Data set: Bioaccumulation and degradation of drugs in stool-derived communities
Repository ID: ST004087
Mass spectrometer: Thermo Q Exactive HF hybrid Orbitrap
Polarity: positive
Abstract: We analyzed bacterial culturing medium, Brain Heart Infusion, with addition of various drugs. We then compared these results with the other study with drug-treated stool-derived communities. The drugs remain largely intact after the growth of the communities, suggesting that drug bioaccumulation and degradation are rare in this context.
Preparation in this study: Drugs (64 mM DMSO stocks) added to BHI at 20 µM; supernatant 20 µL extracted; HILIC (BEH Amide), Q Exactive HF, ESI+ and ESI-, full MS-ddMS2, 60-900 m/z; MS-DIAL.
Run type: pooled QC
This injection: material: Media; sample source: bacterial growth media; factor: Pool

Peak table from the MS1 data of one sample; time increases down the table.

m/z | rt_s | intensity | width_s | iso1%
416.2499 | 178 | 4.1e5 | 3 | -
503.2821 | 178 | 3.9e5 | 5 | -
115.0868 | 179 | 4.6e6 | 3 | -
396.2369 | 179 | 2.8e6 | 2 | 44
289.1871 | 179 | 2.6e6 | 2 | -
70.0657 | 179 | 1.3e6 | 4 | -
669.3517 | 179 | 1.1e6 | 2 | 61
487.2883 | 179 | 5.4e5 | 2 | -
443.2614 | 179 | 4.3e5 | 3 | -
475.2880 | 179 | 4.3e5 | 5 | -
620.8421 | 179 | 4.2e5 | 2 | -
247.6580 | 179 | 2.8e6 | 3 | -
257.2336 | 179 | 2.4e6 | 3 | -
494.3088 | 179 | 2.2e6 | 3 | 33
391.2010 | 179 | 1.7e6 | 2 | -
260.0531 | 179 | 1.2e6 | 2 | -
533.2751 | 179 | 9.5e5 | 2 | -
257.1791 | 179 | 7.7e5 | 2 | -
411.2166 | 179 | 6.4e5 | 2 | -
517.2735 | 179 | 6.3e5 | 4 | -
298.1818 | 179 | 6.0e5 | 2 | -
219.1471 | 179 | 5.4e5 | 2 | -
321.1406 | 180 | 3.5e6 | 3 | -
257.1245 | 180 | 2.2e6 | 4 | -
391.1461 | 180 | 2.1e6 | 3 | -
285.1194 | 180 | 1.5e6 | 3 | -
222.6558 | 180 | 1.5e6 | 4 | -
657.3282 | 180 | 1.4e6 | 3 | 53
522.7646 | 180 | 1.3e6 | 2 | 89
347.2040 | 180 | 1.1e6 | 3 | -
558.3247 | 180 | 1.1e6 | 2 | -
447.2567 | 180 | 8.1e5 | 4 | -
402.2342 | 180 | 6.9e5 | 3 | -
213.1346 | 180 | 6.4e5 | 3 | -
493.1776 | 180 | 5.7e5 | 3 | -
129.1205 | 180 | 4.7e5 | 3 | -
406.1573 | 180 | 4.6e5 | 2 | -
461.2721 | 180 | 4.4e5 | 5 | -
549.2471 | 180 | 3.9e5 | 2 | -
311.8628 | 180 | 3.7e5 | 2 | -
347.1928 | 180 | 3.3e6 | 2 | 15
213.0982 | 180 | 2.8e6 | 4 | 13
319.1977 | 180 | 2.5e6 | 2 | -
319.1614 | 180 | 2.0e6 | 3 | -
375.1989 | 180 | 1.8e6 | 2 | -
388.2919 | 180 | 1.5e6 | 5 | 23
473.2724 | 180 | 1.3e6 | 3 | 16
314.1463 | 180 | 1.3e6 | 3 | -
416.2250 | 180 | 1.3e6 | 2 | -
219.1339 | 180 | 1.2e6 | 3 | -
578.7961 | 180 | 1.1e6 | 2 | 61
695.3419 | 180 | 1.1e6 | 2 | 71
221.0769 | 180 | 1.0e6 | 2 | -
267.1565 | 180 | 7.6e5 | 2 | -
534.2522 | 180 | 7.3e5 | 2 | -
120.6073 | 180 | 6.9e5 | 2 | -
437.2461 | 180 | 5.9e5 | 2 | -
249.0718 | 180 | 5.8e5 | 2 | -
64.0327 | 180 | 5.8e5 | 3 | -
353.1748 | 180 | 5.3e5 | 2 | -
548.2939 | 180 | 5.3e5 | 2 | -
318.1772 | 180 | 5.2e5 | 2 | -
225.6448 | 180 | 5.2e5 | 3 | -
458.2369 | 180 | 4.8e5 | 2 | -
376.1463 | 180 | 4.6e5 | 3 | -
340.1982 | 180 | 4.5e5 | 3 | -
258.1742 | 180 | 4.4e5 | 3 | -
467.2908 | 180 | 4.1e5 | 2 | -
445.3134 | 180 | 3.9e5 | 4 | -
227.6424 | 180 | 3.6e5 | 3 | -
417.2459 | 180 | 3.6e5 | 3 | -
587.2928 | 180 | 3.4e5 | 3 | -
64.0337 | 180 | 3.4e5 | 2 | -
208.6527 | 181 | 3.1e6 | 4 | -
251.1666 | 181 | 1.7e6 | 3 | 24
294.1479 | 181 | 1.3e6 | 2 | -
489.2667 | 181 | 1.1e6 | 3 | -
523.7531 | 181 | 1.1e6 | 3 | 55
662.3187 | 181 | 9.2e5 | 2 | 128
322.1544 | 181 | 6.6e5 | 2 | -
244.1716 | 181 | 6.4e5 | 4 | -
349.2077 | 181 | 6.2e5 | 2 | -
418.2291 | 181 | 5.0e5 | 2 | -
588.2920 | 181 | 4.8e5 | 2 | 46
377.2147 | 181 | 4.7e5 | 2 | -
287.1482 | 181 | 4.0e5 | 2 | -
344.7215 | 181 | 3.8e5 | 3 | -
211.6418 | 181 | 3.6e5 | 2 | -
270.1198 | 181 | 3.2e6 | 2 | -
266.1787 | 181 | 2.5e6 | 3 | 31
333.1882 | 181 | 2.0e6 | 3 | -
194.6496 | 181 | 1.5e6 | 4 | -
416.2981 | 181 | 1.2e6 | 4 | -
163.1078 | 181 | 9.1e5 | 3 | -
405.2099 | 181 | 7.7e5 | 2 | -
429.2463 | 181 | 5.1e5 | 3 | -
291.1741 | 181 | 4.7e5 | 3 | -
349.2173 | 181 | 4.4e5 | 2 | -
327.6823 | 181 | 4.1e6 | 3 | 38
377.1305 | 181 | 3.3e6 | 2 | 16
